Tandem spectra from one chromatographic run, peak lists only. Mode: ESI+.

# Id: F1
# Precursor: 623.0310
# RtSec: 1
Ion m/z;Relative
623.0326;921
558.0173;339
541.0013;118
540.0075;999
477.9901;425
475.9928;210
457.9919;70
455.9871;175
415.9737;141
413.9752;152
393.9666;251
353.9462;59
351.9617;101
331.9527;144
329.9574;49
290.9291;61
289.9488;98
287.9483;54
$$$$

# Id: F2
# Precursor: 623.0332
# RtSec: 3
Ion m/z;Relative
623.0303;953
558.0170;414
541.0112;117
540.0051;999
478.9775;65
477.9885;451
475.9918;261
457.9622;73
455.9835;214
415.9726;132
413.9753;125
395.9641;62
393.9688;267
353.9501;61
351.9602;140
331.9555;118
292.9235;60
289.9454;78
$$$$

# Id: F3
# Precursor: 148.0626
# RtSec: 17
Ion m/z;Relative
146.0832;162
146.0643;31
144.0896;32
130.0502;42
128.0604;60
128.0458;39
122.0640;35
114.0488;40
108.0399;41
104.0788;31
103.0520;62
102.0593;148
101.0855;269
100.0807;999
95.0171;45
$$$$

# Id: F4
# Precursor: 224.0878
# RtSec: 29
Ion m/z;Relative
209.1326;219
181.0962;58
179.0609;258
178.0763;999
162.0438;62
153.0447;263
136.0199;65
133.0798;98
132.0847;660
130.0712;243
125.0738;92
125.0566;55
120.0852;79
117.0635;109
114.0702;58
106.0730;70
105.0732;197
103.0568;88
$$$$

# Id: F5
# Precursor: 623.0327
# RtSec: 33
Ion m/z;Relative
623.0305;815
558.0131;350
557.9525;66
541.0043;136
540.0044;999
478.9846;59
477.9887;345
475.9971;194
457.9866;58
455.9833;242
415.9713;122
413.9769;162
393.9702;201
351.9627;96
331.9525;127
329.9565;57
289.9481;82
269.9384;83
$$$$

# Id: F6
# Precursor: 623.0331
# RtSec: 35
Ion m/z;Relative
623.0300;826
558.0184;428
541.0052;128
540.0053;999
477.9872;412
475.9919;291
457.9811;80
455.9885;249
415.9748;184
413.9779;159
393.9723;321
373.9646;65
351.9583;111
331.9499;129
291.9400;76
290.9345;66
289.9403;101
269.9353;81
$$$$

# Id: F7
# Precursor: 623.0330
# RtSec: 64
Ion m/z;Relative
623.0310;944
558.0160;322
541.0094;156
540.0049;999
478.9873;65
477.9912;407
475.9951;270
457.9789;59
455.9875;216
415.9724;178
413.9758;165
393.9700;289
353.9575;71
351.9564;86
331.9558;147
289.9466;96
287.9453;58
125.9949;59
$$$$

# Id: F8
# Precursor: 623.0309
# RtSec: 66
Ion m/z;Relative
623.0330;906
558.0165;367
541.0117;131
540.0057;999
477.9876;494
475.9930;262
457.9790;108
455.9896;221
415.9712;147
413.9753;165
393.9674;235
373.9627;63
353.9552;73
351.9623;119
331.9539;173
329.9597;54
289.9451;107
125.9952;74
$$$$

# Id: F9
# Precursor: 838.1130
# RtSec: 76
Ion m/z;Relative
729.9615;34
654.5300;37
638.5833;34
624.0336;65
623.0329;291
622.9086;45
622.0312;999
621.9595;205
539.9984;57
455.0362;34
342.0805;34
239.0997;65
239.0358;36
218.0976;69
217.1008;342
215.0871;35
203.0756;47
144.0806;312
$$$$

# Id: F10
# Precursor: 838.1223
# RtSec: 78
Ion m/z;Relative
624.0278;48
623.0178;122
622.0303;999
621.8958;55
540.0043;43
312.1234;32
219.1233;31
218.1018;89
217.0994;271
217.0660;57
217.0362;28
145.0858;36
144.0833;241
$$$$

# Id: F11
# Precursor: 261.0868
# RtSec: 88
Ion m/z;Relative
258.0215;57
245.2199;62
200.1325;95
197.1177;61
191.0942;57
189.0679;159
188.0714;999
184.9648;58
172.0603;87
171.0596;91
170.0617;900
155.0840;64
143.0694;59
142.0707;138
142.0488;57
137.0715;73
136.0766;120
118.0683;59
$$$$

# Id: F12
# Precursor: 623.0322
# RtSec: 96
Ion m/z;Relative
623.0310;840
558.0149;290
541.0087;107
540.0057;999
477.9890;393
475.9922;318
457.9834;74
455.9861;223
415.9718;136
413.9765;171
393.9702;293
373.9672;68
353.9547;67
351.9621;85
331.9556;164
329.9602;61
289.9449;81
287.9449;77
$$$$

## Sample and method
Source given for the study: animalia
Acquired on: maXis
Preparation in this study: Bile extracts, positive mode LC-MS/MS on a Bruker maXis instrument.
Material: bile
Method: positive mode LC-MS/MS, maXis
Data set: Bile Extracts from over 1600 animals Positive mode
